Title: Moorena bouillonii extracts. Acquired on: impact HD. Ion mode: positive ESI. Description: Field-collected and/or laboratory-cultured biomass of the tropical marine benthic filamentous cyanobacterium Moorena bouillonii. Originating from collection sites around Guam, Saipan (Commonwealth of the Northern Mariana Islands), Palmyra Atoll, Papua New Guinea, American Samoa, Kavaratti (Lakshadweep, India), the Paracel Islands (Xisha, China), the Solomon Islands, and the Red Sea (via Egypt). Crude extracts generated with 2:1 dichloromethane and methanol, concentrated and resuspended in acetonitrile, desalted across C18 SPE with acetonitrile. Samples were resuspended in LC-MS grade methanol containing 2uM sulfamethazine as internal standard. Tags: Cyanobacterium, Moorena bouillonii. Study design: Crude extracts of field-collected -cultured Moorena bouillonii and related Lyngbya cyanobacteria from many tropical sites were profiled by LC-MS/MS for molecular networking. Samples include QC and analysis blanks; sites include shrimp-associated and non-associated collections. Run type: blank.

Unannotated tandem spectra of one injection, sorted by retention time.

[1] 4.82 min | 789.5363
strong (>30%): 789.5372
weak (<5%): 158.9454

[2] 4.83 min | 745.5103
strong (>30%): 745.5085

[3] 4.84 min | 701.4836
strong (>30%): 701.4844
weak (<5%): 644.0088

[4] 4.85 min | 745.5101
strong (>30%): 745.5104

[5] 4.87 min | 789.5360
strong (>30%): 789.5379
weak (<5%): 310.2716

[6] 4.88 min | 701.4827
strong (>30%): 701.4849
weak (<5%): 309.2690 310.2729 311.2794 644.0056

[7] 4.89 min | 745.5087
strong (>30%): 745.5115

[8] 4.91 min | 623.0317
strong (>30%): 477.9851 540.0041 558.0147 623.0314
medium (5-30%): 287.9350 289.9317 331.9433 351.9521 353.9471 393.9630 413.9702 415.9662 455.9831 457.9785 475.9896 541.0063
weak (<5%): 125.9657 269.9243 290.9153 291.9260 329.9471 333.9386 373.9553 395.9598

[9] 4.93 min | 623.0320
strong (>30%): 477.9858 540.0044 558.0155 623.0316
medium (5-30%): 289.9319 331.9444 351.9507 393.9643 413.9725 415.9658 455.9828 457.9790 475.9903 541.0079
weak (<5%): 125.9653 269.9238 290.9163 291.9263 329.9469 333.9404 353.9476 373.9561 395.9596 478.9838

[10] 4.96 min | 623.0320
strong (>30%): 477.9851 540.0045 623.0315
medium (5-30%): 289.9308 331.9434 351.9506 393.9642 413.9708 415.9654 455.9829 457.9792 475.9905 541.0076 558.0153
weak (<5%): 269.9217 290.9146 329.9492 353.9464 373.9570 395.9599

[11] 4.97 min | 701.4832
strong (>30%): 701.4813
weak (<5%): 644.0102 698.7045

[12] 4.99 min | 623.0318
strong (>30%): 477.9857 540.0043 558.0146 623.0314
medium (5-30%): 289.9295 331.9447 351.9507 393.9637 413.9708 415.9667 455.9819 457.9789 475.9896 541.0066
weak (<5%): 269.9226 287.9362 290.9153 291.9262 329.9485 353.9469 373.9565 395.9599 478.9839 559.0179

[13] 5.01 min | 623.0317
strong (>30%): 477.9855 540.0041 623.0317
medium (5-30%): 289.9307 331.9438 351.9508 393.9637 413.9716 415.9660 455.9825 457.9780 475.9894 541.0063 558.0152
weak (<5%): 269.9239 287.9337 291.9256 333.9398 353.9469 373.9577 478.9847

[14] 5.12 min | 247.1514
strong (>30%): 124.0602
medium (5-30%): 83.0285 107.0324 125.0626 148.0632 149.0673 165.0894

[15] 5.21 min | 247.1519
strong (>30%): 124.0606
medium (5-30%): 83.0290 107.0303 125.0610 148.0636 165.0914
weak (<5%): 188.0694

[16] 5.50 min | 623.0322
strong (>30%): 477.9851 540.0040 623.0313
medium (5-30%): 289.9306 331.9436 351.9516 393.9634 413.9700 415.9669 455.9828 475.9895 541.0060 558.0150
weak (<5%): 269.9237 287.9342 290.9157 329.9491 353.9462 373.9572 457.9791

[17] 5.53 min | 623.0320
strong (>30%): 477.9849 540.0045 623.0315
medium (5-30%): 289.9313 331.9442 351.9505 393.9636 413.9704 415.9658 455.9828 457.9793 475.9898 541.0057 558.0152
weak (<5%): 269.9233 287.9350 290.9159 291.9279 353.9474 373.9555 395.9597 478.9830

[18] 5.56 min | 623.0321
strong (>30%): 477.9855 540.0045 623.0322
medium (5-30%): 289.9310 331.9441 351.9515 393.9630 413.9706 415.9667 455.9823 457.9778 475.9902 541.0073 558.0152
weak (<5%): 125.9654 269.9236 290.9153 291.9259 329.9487 353.9462 373.9563 395.9596 478.9825

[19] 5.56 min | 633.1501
strong (>30%): 633.1504
medium (5-30%): 225.0278 284.9948 301.0479 341.0051 355.0582 356.0593 357.0606 559.2786 619.2932
weak (<5%): 268.9869 299.0464 359.0198 361.0196

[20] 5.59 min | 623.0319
strong (>30%): 477.9857 540.0037 558.0146 623.0318
medium (5-30%): 289.9309 331.9432 351.9515 393.9634 395.9594 413.9700 415.9667 455.9827 457.9786 475.9892 541.0060
weak (<5%): 125.9656 269.9228 287.9369 290.9161 291.9257 329.9473 333.9403 353.9473 373.9557 478.9827

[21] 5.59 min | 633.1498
strong (>30%): 633.1497
medium (5-30%): 223.0479 355.0601 356.0607 357.0600
weak (<5%): 73.0131 167.0338 224.0459 225.0421 227.0203 268.9829 284.9967 285.9962 286.9938 299.0471 301.0484 358.0504 359.0208 361.0183 372.0945 373.0887 447.1089 559.2675

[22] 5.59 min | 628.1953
strong (>30%): 223.0474 284.9957 299.0497 355.0615 356.0623
medium (5-30%): 73.0141 167.0334 225.0258 266.9850 281.0367 285.9987 297.0722 300.0477 301.0494 303.0089 341.0065 357.0586 359.0192 360.0195 371.0919 372.0925 373.0763 430.0811 625.0366
weak (<5%): 282.0415 286.9939 429.0764 626.0327

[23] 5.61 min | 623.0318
strong (>30%): 477.9851 540.0040 623.0320
medium (5-30%): 289.9299 331.9448 351.9512 393.9628 413.9711 415.9658 455.9830 457.9775 475.9893 541.0063 558.0150
weak (<5%): 269.9231 287.9347 290.9159 329.9481 333.9407 353.9471 373.9563 395.9579

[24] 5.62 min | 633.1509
strong (>30%): 633.1506
medium (5-30%): 223.0468 225.0438 301.0449 355.0582 356.0610 357.0573
weak (<5%): 73.0137 224.0485 268.9839 281.0409 284.9992 285.9965 286.9951 287.9924 299.0541 300.0496 303.0068 358.0677 359.0176 359.0595 360.0180 361.0123 371.0967 373.0881 374.0723

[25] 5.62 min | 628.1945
strong (>30%): 223.0480 284.9983 299.0520 355.0616 356.0623 357.0596 359.0184
medium (5-30%): 73.0127 149.0216 167.0336 224.0461 225.0263 226.0310 266.9843 281.0408 285.9974 286.9942 300.0513 301.0502 303.0078 341.0086 360.0230 361.0139 371.0932 372.0947 373.0793 429.0836 625.0402

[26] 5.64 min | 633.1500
strong (>30%): 633.1503
medium (5-30%): 223.0453 301.0482 355.0641 357.0585 361.0224
weak (<5%): 73.0146 224.0459 225.0271 226.0283 227.0367 266.9889 268.9867 282.0481 283.0406 284.9919 286.9952 299.0536 300.0499 303.0077 356.0610 358.0602 359.0587 360.0212 373.0977 374.1010 431.0824 619.2969

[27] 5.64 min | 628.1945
strong (>30%): 223.0465 284.9951 299.0490 355.0607
medium (5-30%): 73.0142 149.0201 224.0471 225.0244 226.0285 266.9850 268.9617 281.0393 285.9954 286.9923 297.0700 300.0507 301.0459 303.0121 341.0103 356.0613 357.0612 359.0166 360.0192 361.0187 371.0919 373.0807 429.0773 625.0342

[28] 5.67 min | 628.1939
strong (>30%): 223.0465 284.9975 299.0520 355.0613 356.0616
medium (5-30%): 73.0140 149.0243 207.0145 224.0458 225.0267 226.0242 266.9837 281.0403 285.9956 286.9934 300.0510 301.0519 303.0105 357.0616 359.0204 360.0195 371.0945 372.0945 429.0817 625.0355
weak (<5%): 167.0349 341.0061 373.0697

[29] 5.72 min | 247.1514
strong (>30%): 124.0604
medium (5-30%): 83.0292 107.0308 125.0630 148.0625 165.0925 189.0919

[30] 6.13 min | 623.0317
strong (>30%): 477.9849 540.0041 558.0142 623.0316
medium (5-30%): 289.9315 331.9440 351.9516 393.9642 413.9708 415.9659 455.9828 457.9779 475.9895 541.0068
weak (<5%): 125.9655 269.9246 287.9353 291.9272 329.9468 333.9402 353.9481 395.9578 478.9821 559.0166

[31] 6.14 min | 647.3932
strong (>30%): 647.3931
medium (5-30%): 268.2485
weak (<5%): 121.0737 184.1497 269.2473 645.4715

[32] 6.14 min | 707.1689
strong (>30%): 707.1707
medium (5-30%): 223.0508 225.0357 300.0492 355.0555 356.0622 357.0602 359.0203 373.0859 431.0831 647.3962 704.6357 705.6392
weak (<5%): 90.9462 361.0206 705.3708

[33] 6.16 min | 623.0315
strong (>30%): 477.9853 540.0042 623.0319
medium (5-30%): 289.9314 331.9447 351.9503 393.9630 413.9703 415.9665 455.9829 457.9784 475.9895 541.0059 558.0143
weak (<5%): 287.9357 290.9156 373.9560 395.9587 559.0195

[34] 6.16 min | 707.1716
strong (>30%): 707.1694
medium (5-30%): 223.0461 299.0522 301.0472 355.0619 356.0616 357.0594 359.0172 361.0211 704.6363 705.6378
weak (<5%): 184.8695 225.0251 284.9967 285.9911 286.9957 300.0515 343.0043 358.0576 360.0242 371.0949 373.0905 429.0835 431.0786 432.0853 647.3977 648.3926 705.4817

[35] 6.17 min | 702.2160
strong (>30%): 223.0469 299.0523 355.0609 356.0612 359.0187
medium (5-30%): 73.0125 149.0233 167.0353 224.0436 225.0266 266.9883 281.0417 284.9967 286.9948 297.0727 300.0522 341.0092 342.0076 357.0584 360.0214 361.0176 371.0913 372.0921 373.0721 373.0946 429.0847 430.0806 445.1126

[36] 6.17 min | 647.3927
strong (>30%): 647.3943
medium (5-30%): 184.8687 268.2473 284.8061 546.5608
weak (<5%): 119.0587

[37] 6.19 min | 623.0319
strong (>30%): 477.9859 540.0037 558.0154 623.0315
medium (5-30%): 289.9319 331.9439 351.9506 393.9628 413.9698 415.9659 455.9825 457.9799 475.9890 541.0073
weak (<5%): 269.9242 290.9141 353.9461 373.9571 395.9598

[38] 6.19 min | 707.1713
strong (>30%): 707.1702
medium (5-30%): 223.0471 299.0531 355.0616 356.0603 357.0622 358.0615 359.0202 361.0174 704.6338 705.6331
weak (<5%): 149.0241 224.0502 225.0278 284.9951 285.9973 286.9928 297.0684 300.0540 341.0051 359.0545 360.0214 371.0949 372.0936 373.0894 374.1004 431.0802 647.3980

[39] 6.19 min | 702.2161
strong (>30%): 223.0462 284.9987 299.0511 355.0603 356.0621 359.0199
medium (5-30%): 73.0137 149.0231 167.0345 224.0483 225.0303 266.9837 281.0382 285.9991 297.0690 300.0492 301.0474 341.0064 357.0581 360.0208 361.0193 371.0907 372.0997 373.0862 429.0821 430.0809 445.1163
weak (<5%): 431.0758

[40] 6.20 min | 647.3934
strong (>30%): 647.3926
medium (5-30%): 119.0601 184.8716 268.2455 446.7073 644.5983

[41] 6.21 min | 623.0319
strong (>30%): 477.9857 540.0040 623.0317
medium (5-30%): 289.9312 331.9436 351.9504 393.9640 413.9707 415.9653 455.9823 457.9788 475.9894 541.0057 558.0151
weak (<5%): 287.9347 290.9148 353.9468 373.9570

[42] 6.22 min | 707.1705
strong (>30%): 707.1705
medium (5-30%): 223.0481 299.0510 355.0597 356.0618 357.0571 704.6349
weak (<5%): 167.0335 224.0479 225.0262 225.0470 283.0405 284.8003 284.9973 285.9972 286.9931 301.0500 358.0567 359.0187 359.0579 360.0182 361.0227 362.0147 371.0910 372.0934 373.0836 431.0807 705.6304

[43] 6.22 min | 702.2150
strong (>30%): 223.0470 284.9973 299.0512 355.0606 356.0630 359.0203
medium (5-30%): 149.0213 167.0346 224.0469 225.0259 226.0337 266.9840 281.0396 285.9968 286.9949 297.0691 300.0487 301.0486 341.0078 357.0590 360.0209 361.0179 371.0916 372.0972 373.0741 429.0834 430.0844 431.0849

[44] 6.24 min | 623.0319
strong (>30%): 477.9848 540.0038 623.0317
medium (5-30%): 289.9312 331.9430 351.9520 393.9636 413.9711 415.9667 455.9827 457.9777 475.9894 541.0072 558.0153
weak (<5%): 269.9235 287.9359 353.9459

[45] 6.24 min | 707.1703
strong (>30%): 707.1701
medium (5-30%): 223.0461 355.0587 356.0621 357.0573 704.6373
weak (<5%): 225.0349 268.9707 281.0383 283.0358 284.9962 285.9968 286.9991 297.0695 299.0515 300.0485 301.0496 343.0038 358.0612 359.0170 359.0577 360.0240 361.0228 371.0927 373.0852 374.0926 431.0794 705.6339

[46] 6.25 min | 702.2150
strong (>30%): 223.0462 299.0497 355.0606 356.0615 359.0205
medium (5-30%): 73.0133 149.0225 167.0342 225.0253 266.9858 281.0395 284.9974 285.9959 297.0727 300.0504 301.0467 341.0075 357.0601 358.0575 360.0177 361.0218 371.0922 373.0809 429.0831 430.0817 431.0844 445.1176 699.6909

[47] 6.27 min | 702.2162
strong (>30%): 223.0463 284.9981 299.0511 355.0616 356.0600 359.0203
medium (5-30%): 167.0359 224.0501 225.0286 266.9872 281.0366 285.9998 286.9940 297.0752 300.0521 301.0510 342.0061 357.0602 358.0631 360.0175 361.0153 371.0903 372.0930 429.0817 430.0808 698.6815 699.6964 700.6848

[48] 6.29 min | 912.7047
strong (>30%): 912.7068
medium (5-30%): 262.1276 531.2429 591.2562 616.3879 637.2982
weak (<5%): 325.1187 592.2512 617.4069 636.2568 638.3056 757.5562

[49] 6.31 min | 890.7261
strong (>30%): 210.1301 224.1472
medium (5-30%): 211.1336 225.1523 312.1694 326.1861 385.2619 591.2603 594.4022 609.2729 610.2786 887.5646 888.5725
weak (<5%): 156.1155 327.1901 532.2464

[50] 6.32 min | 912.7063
strong (>30%): 912.7099
medium (5-30%): 262.1333 591.2557 616.3918 637.3046
weak (<5%): 184.8648 577.2743 579.2579 636.2569 638.2943 639.2753 672.5135

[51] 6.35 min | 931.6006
strong (>30%): 565.2809 566.2866 593.2754 653.2991 654.2991 885.5571 931.5995
medium (5-30%): 503.2411 504.2469 521.2526 522.2505 567.2911 594.2845 595.2846 606.2434 607.2523 608.2555 635.2907 651.2830 652.2800 655.3060 799.5500 800.5592 845.5627 886.5557 887.5677 929.2402 929.5802
